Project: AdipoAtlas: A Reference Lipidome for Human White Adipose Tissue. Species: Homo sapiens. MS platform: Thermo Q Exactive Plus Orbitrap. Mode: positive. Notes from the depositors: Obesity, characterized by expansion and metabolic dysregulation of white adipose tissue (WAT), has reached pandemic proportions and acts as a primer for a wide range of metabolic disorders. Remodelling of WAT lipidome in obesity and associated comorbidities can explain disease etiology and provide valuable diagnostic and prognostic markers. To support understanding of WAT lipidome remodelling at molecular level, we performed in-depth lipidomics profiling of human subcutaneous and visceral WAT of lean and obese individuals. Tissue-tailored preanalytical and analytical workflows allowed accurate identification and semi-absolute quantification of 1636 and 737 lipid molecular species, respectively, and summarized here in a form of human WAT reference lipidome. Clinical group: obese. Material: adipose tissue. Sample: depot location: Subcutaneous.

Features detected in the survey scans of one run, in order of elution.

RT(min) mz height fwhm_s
20.48 141.000 5.2e6 6
20.49 114.092 1.6e6 3
20.51 125.986 1.1e6 142
20.51 651.532 7.2e5 9
20.51 617.490 6.0e5 9
20.53 149.023 2.4e6 5
20.53 214.095 1.5e6 10
20.54 601.517 2.8e6 10
20.54 118.065 2.1e6 8
20.54 339.289 1.2e6 23
20.56 149.023 2.3e6 4
20.56 214.084 1.7e6 18
20.56 114.092 1.6e6 7
20.57 313.274 7.5e5 22
20.58 596.561 1.5e6 9
20.58 575.501 7.5e5 10
20.61 159.011 2.5e6 6
20.61 226.951 2.0e6 13
20.61 667.606 1.0e6 9
20.62 687.532 6.1e5 9
20.62 632.634 5.9e6 9
20.62 149.023 2.5e6 9
20.63 671.558 2.9e6 10
20.63 654.616 2.7e6 8
20.63 666.603 2.1e6 10
20.64 141.000 5.7e6 15
20.64 223.096 1.5e6 18
20.64 125.986 1.2e6 29
20.66 656.595 2.8e6 9
20.66 226.951 2.3e6 6
20.66 634.613 1.9e6 9
20.66 114.092 1.6e6 6
20.66 603.532 1.5e6 11
20.66 598.577 8.9e5 10
20.67 118.065 2.0e6 4
20.68 159.011 2.5e6 5
20.68 635.616 8.8e5 8
20.70 577.517 8.0e5 12
20.72 605.550 4.6e6 10
20.72 661.516 2.7e6 11
20.72 579.535 1.7e6 11
20.72 186.044 1.0e6 108
20.73 341.305 1.1e6 10
20.74 215.089 1.8e6 81
20.75 118.065 2.2e6 16
20.76 614.572 2.1e6 10
20.76 214.095 1.5e6 7
20.77 619.527 3.5e6 10
20.77 159.011 2.5e6 6
20.77 226.951 2.3e6 6
20.78 141.000 5.0e6 3
20.79 635.501 6.5e5 11
20.80 789.683 6.9e5 5
20.81 628.600 4.5e6 8
20.81 102.092 2.8e6 13
20.81 644.574 6.2e5 7
20.83 141.000 5.5e6 5
20.83 159.011 2.6e6 6
20.83 223.096 1.5e6 3
20.85 789.685 6.8e5 11
20.88 670.610 5.5e6 11
20.88 820.663 5.9e5 9
20.89 648.629 3.4e6 9
20.90 160.023 9.3e5 36
20.90 105.954 5.9e5 93
20.91 149.023 2.6e6 10
20.91 671.614 2.5e6 10
20.92 214.096 1.4e6 6
20.92 630.618 1.0e6 9
20.92 686.584 8.7e5 10
20.93 823.666 3.2e6 15
20.94 223.096 1.6e6 11
20.94 217.089 1.5e6 119
20.95 160.023 8.9e5 25
20.97 159.011 2.6e6 8
20.98 121.123 1.0e6 21
20.98 891.653 7.8e5 15
21.00 114.092 1.7e6 11
21.00 102.092 3.7e6 8
21.03 114.092 1.6e6 6
21.04 141.000 5.5e6 2
21.04 149.023 2.8e6 8
21.07 223.096 1.4e6 6
21.07 159.011 2.6e6 6
21.08 141.000 5.6e6 3
21.09 125.986 1.1e6 13
21.09 164.013 9.7e5 24
21.10 146.980 3.0e6 154
21.12 644.595 5.4e6 9
21.12 622.613 3.2e6 9
21.12 604.603 1.2e6 9
21.12 660.569 7.7e5 8
21.12 650.635 6.3e5 7
21.13 114.092 1.6e6 2
21.13 671.564 5.7e5 8
21.14 141.000 5.3e6 10
21.14 159.030 1.1e6 11
21.14 103.956 9.4e5 30
21.15 159.011 2.7e6 6
21.16 648.629 5.5e6 9
21.16 114.092 1.8e6 3
21.17 170.066 6.4e5 127
21.18 102.092 4.1e6 13
21.18 149.023 2.8e6 10
21.18 630.618 1.8e6 9
21.18 223.096 1.4e6 4
21.18 686.584 1.2e6 10
21.21 214.084 1.8e6 16
21.21 114.092 1.7e6 3
21.23 226.951 3.1e6 20
21.23 159.011 2.7e6 3
21.23 214.085 1.7e6 9
21.23 288.922 1.2e6 156
21.24 223.096 1.5e6 3
21.26 164.013 1.1e6 5
21.27 114.092 1.6e6 3
21.27 214.095 1.4e6 9
21.28 620.634 1.9e6 9
21.28 642.616 1.2e6 9
21.28 121.123 1.2e6 18
21.29 125.986 1.1e6 3
21.31 214.084 1.9e6 16
21.31 223.096 1.5e6 5
21.32 102.092 2.7e6 7
21.32 149.023 2.6e6 3
21.33 214.095 1.5e6 8
21.35 114.092 1.7e6 6
21.35 223.096 1.5e6 3
21.36 834.679 1.1e6 10
21.39 103.956 8.7e5 13
21.40 838.685 4.2e6 13
21.40 906.672 1.1e6 12
21.40 853.655 6.2e5 10
21.43 102.092 3.8e6 5
21.43 159.011 2.6e6 5
21.44 186.044 1.1e6 129
21.45 905.669 1.9e6 12
21.45 114.092 1.7e6 14
21.45 839.688 1.0e6 12
21.47 141.000 5.4e6 9
21.47 223.096 1.6e6 7
21.49 226.951 2.6e6 7
21.50 843.704 6.6e5 12
21.51 164.013 1.0e6 44
21.51 144.982 5.7e6 3
21.51 869.720 1.1e6 16
21.55 223.096 1.4e6 5
21.57 658.610 2.1e6 10
21.57 689.569 7.8e5 10
21.58 144.982 5.7e6 5
21.58 159.011 2.7e6 8
21.58 710.629 6.9e5 12
21.58 226.951 2.8e6 7
21.58 684.613 7.3e5 10
21.59 223.096 1.6e6 4
21.59 636.629 1.1e6 9
21.60 141.000 5.6e6 6
21.61 125.986 1.2e6 27
21.61 659.614 9.8e5 10
21.61 715.584 6.6e5 14
21.62 103.956 8.2e5 3
21.63 102.092 2.8e6 13
21.64 144.982 5.8e6 5
21.66 159.030 1.3e6 30
21.69 149.023 2.9e6 19
21.71 145.017 8.1e5 183
21.71 141.000 5.2e6 3
21.72 144.982 5.7e6 17
21.72 102.092 2.9e6 3
21.72 647.558 9.7e5 10
21.72 741.600 8.9e5 15
21.72 736.644 8.5e5 13
21.72 829.715 6.4e5 31
21.73 634.649 3.4e6 9
21.73 656.631 2.3e6 10
21.73 158.154 9.9e5 169
21.75 149.023 2.7e6 4
21.75 103.956 9.3e5 36
21.77 214.098 6.8e5 4
21.79 220.935 7.7e5 159
21.80 210.058 1.1e6 620
21.83 159.011 2.8e6 3
21.83 114.092 1.8e6 21
21.83 223.096 1.7e6 15
21.84 102.092 3.2e6 5
21.86 226.951 3.6e6 22
21.90 102.092 2.8e6 5
21.91 159.011 2.9e6 9
21.91 223.096 1.5e6 3
21.92 767.615 5.8e5 16
21.94 118.065 1.9e6 3
21.96 141.000 5.3e6 6
21.96 214.084 1.8e6 16
21.96 223.096 1.7e6 3
21.96 214.096 1.2e6 4
21.99 805.706 3.5e6 8
21.99 149.023 2.9e6 16
21.99 895.736 1.1e6 38
21.99 632.634 8.4e5 8
22.00 114.092 1.7e6 3
22.00 223.096 1.4e6 2
22.00 403.357 7.9e5 8
22.01 672.626 4.4e6 10
22.01 650.644 2.2e6 8
22.01 170.066 6.4e5 81
22.01 827.688 5.8e5 8
22.03 144.982 5.3e6 11
22.03 688.600 6.1e5 10
22.04 114.092 1.7e6 11
22.05 149.023 2.9e6 6
22.05 159.011 2.7e6 2
22.05 158.964 9.7e5 85
22.06 102.092 2.6e6 7
22.08 214.095 1.8e6 20
22.09 699.595 1.5e6 10
22.09 721.577 1.5e6 9
22.13 214.085 1.9e6 15
22.14 223.096 1.6e6 10
22.14 252.045 5.9e5 47
22.18 214.085 2.0e6 15
22.19 159.011 3.0e6 10
22.20 118.065 2.0e6 38
22.20 223.096 1.6e6 5
22.21 214.084 1.8e6 9
22.22 144.982 5.4e6 22
22.22 212.074 2.5e6 214
22.25 114.092 1.7e6 6
22.27 177.055 3.3e6 102
22.27 102.092 3.3e6 4
22.27 871.736 1.5e6 7
22.27 158.154 9.2e5 26
22.27 164.013 9.0e5 57
22.27 892.796 8.5e5 11
22.27 923.767 8.1e5 12
22.27 591.496 7.7e5 90
22.27 103.956 7.3e5 10
22.28 897.751 2.3e6 11
22.30 141.000 5.4e6 3
22.33 159.011 3.0e6 6
22.35 102.092 4.1e6 3
22.35 177.055 3.4e6 9
22.35 149.023 2.9e6 12
22.35 976.778 7.5e5 8
22.35 141.000 5.6e6 4
22.37 743.615 2.0e6 13
22.37 114.092 1.7e6 8
22.37 688.648 7.7e5 9
22.39 759.589 6.6e5 11
22.40 686.642 5.6e6 10
22.40 664.660 4.2e6 9
22.40 738.660 2.5e6 10
22.40 646.649 1.4e6 9
22.40 702.616 6.5e5 10
22.41 159.011 2.9e6 6
22.41 145.017 7.7e5 9
22.42 141.000 5.8e6 5
22.44 712.644 1.5e6 9
22.44 430.914 8.4e5 123
22.45 717.600 1.2e6 10
22.47 149.023 2.9e6 3
22.47 125.986 9.8e5 70
22.47 103.956 7.8e5 47
22.47 214.084 2.1e6 9
22.47 216.923 1.0e6 81
22.48 141.000 5.9e6 7
22.50 102.092 2.9e6 5
22.50 764.676 2.8e6 12
22.50 769.631 2.6e6 10
22.50 795.647 1.9e6 18
22.50 790.691 1.8e6 19
22.50 811.621 6.6e5 18
22.51 785.605 9.7e5 9
22.52 362.926 8.5e5 120
22.53 114.092 1.8e6 8
22.54 214.085 1.6e6 13
22.54 214.095 1.6e6 10
22.54 158.964 1.0e6 66
22.55 215.089 1.9e6 64
22.55 159.030 1.3e6 13
22.55 171.149 9.2e5 230
22.55 160.023 8.8e5 6
22.56 144.982 4.6e6 5
22.58 226.951 4.3e6 57
22.59 145.017 7.4e5 102
22.60 223.096 1.6e6 4
22.60 149.023 3.0e6 7
22.60 805.706 2.5e6 8
22.60 827.688 6.7e5 7
22.60 284.295 6.5e5 157
22.60 403.357 6.5e5 9
22.60 171.138 6.0e5 101
22.62 158.154 1.0e6 23
22.66 102.092 3.1e6 7
22.66 114.092 1.7e6 4
22.66 821.662 2.8e6 11
22.66 816.707 2.6e6 13
22.66 837.636 9.9e5 11
22.68 177.055 3.4e6 79
22.68 149.023 3.1e6 21
22.68 214.084 2.1e6 16
22.68 160.023 8.5e5 4
22.74 144.982 3.9e6 4
22.74 159.011 3.0e6 10
22.74 118.065 1.9e6 17
22.74 843.726 8.2e5 13
22.75 214.095 1.6e6 10
22.76 223.096 1.7e6 5
22.76 847.678 1.3e6 21
22.76 159.030 1.3e6 14
22.79 842.723 1.3e6 14
22.79 114.092 1.7e6 11
22.80 144.982 3.8e6 5
22.83 925.783 6.9e5 10
22.85 899.767 1.1e6 9
22.86 141.000 5.7e6 3
22.87 146.980 1.9e6 2
22.87 223.096 1.6e6 2
22.88 114.092 1.7e6 7
22.88 899.709 1.4e6 11
22.89 102.092 4.0e6 15
22.89 894.754 1.5e6 11
22.89 338.342 7.5e5 275
22.90 141.000 5.6e6 3
22.91 873.694 1.4e6 18
22.91 672.596 9.1e5 7
22.91 677.551 8.7e5 7
22.91 915.683 5.8e5 8
22.92 144.982 3.9e6 3
22.92 214.084 1.8e6 11
22.93 118.065 1.8e6 7
22.95 141.000 5.9e6 4
22.95 868.738 1.4e6 26
22.96 236.071 2.4e6 92
22.97 159.011 3.1e6 7
22.98 214.085 1.9e6 12
22.99 869.742 8.7e5 27
23.00 159.011 3.1e6 8
23.01 160.023 8.6e5 14
23.03 787.621 9.0e5 9
23.05 159.030 1.3e6 7
23.06 223.096 1.6e6 3
23.07 771.647 4.5e6 8
23.08 740.676 5.5e6 7
23.08 797.662 5.3e6 13
23.08 118.065 1.9e6 9
23.08 745.631 1.8e6 8
23.08 813.636 1.2e6 12
23.10 149.023 2.8e6 6
23.10 114.092 1.6e6 3
23.13 839.652 1.6e6 10
23.14 226.951 2.8e6 4
23.14 214.085 2.0e6 9
23.15 144.982 3.2e6 8
23.15 118.065 1.7e6 2
23.16 159.011 3.1e6 4
23.16 158.154 9.0e5 47
23.18 118.065 1.8e6 2
23.18 214.095 1.7e6 11
23.18 149.023 2.6e6 22
23.18 114.092 1.5e6 4
23.18 146.980 1.4e6 3
23.19 141.000 5.9e6 7
23.19 102.092 3.0e6 11
23.19 199.189 1.9e6 85
23.19 171.149 8.1e5 53
23.20 158.964 7.8e5 12
23.24 849.694 5.3e6 13
23.24 144.982 2.9e6 4
23.24 118.065 1.8e6 7
23.24 865.668 1.2e6 12
23.24 895.757 9.9e5 22
23.26 159.011 3.2e6 6
23.26 146.980 1.3e6 4
23.27 214.085 1.9e6 9
23.28 223.096 1.4e6 5
23.30 146.980 1.2e6 3
23.30 215.089 2.1e6 39
23.31 891.683 1.0e6 16
23.31 917.699 7.6e5 11
23.32 223.096 1.4e6 4
23.32 877.716 9.2e5 15
23.33 901.725 3.6e6 9
23.33 114.092 1.6e6 11
23.33 806.723 1.6e6 12
23.33 868.738 8.3e5 8
23.34 780.707 1.3e6 9
23.34 873.763 6.1e5 7
23.36 214.084 1.9e6 12
23.36 146.980 1.2e6 48
23.37 875.709 5.1e6 15
23.37 833.742 1.0e6 10
23.37 946.785 7.4e5 10
23.37 892.687 6.9e5 14
23.37 811.678 6.1e5 11
23.38 159.011 3.2e6 3
23.39 118.065 1.8e6 10
23.41 832.738 1.5e6 10
23.42 141.000 6.0e6 3
23.42 102.092 2.3e6 7
23.42 920.769 1.6e6 9
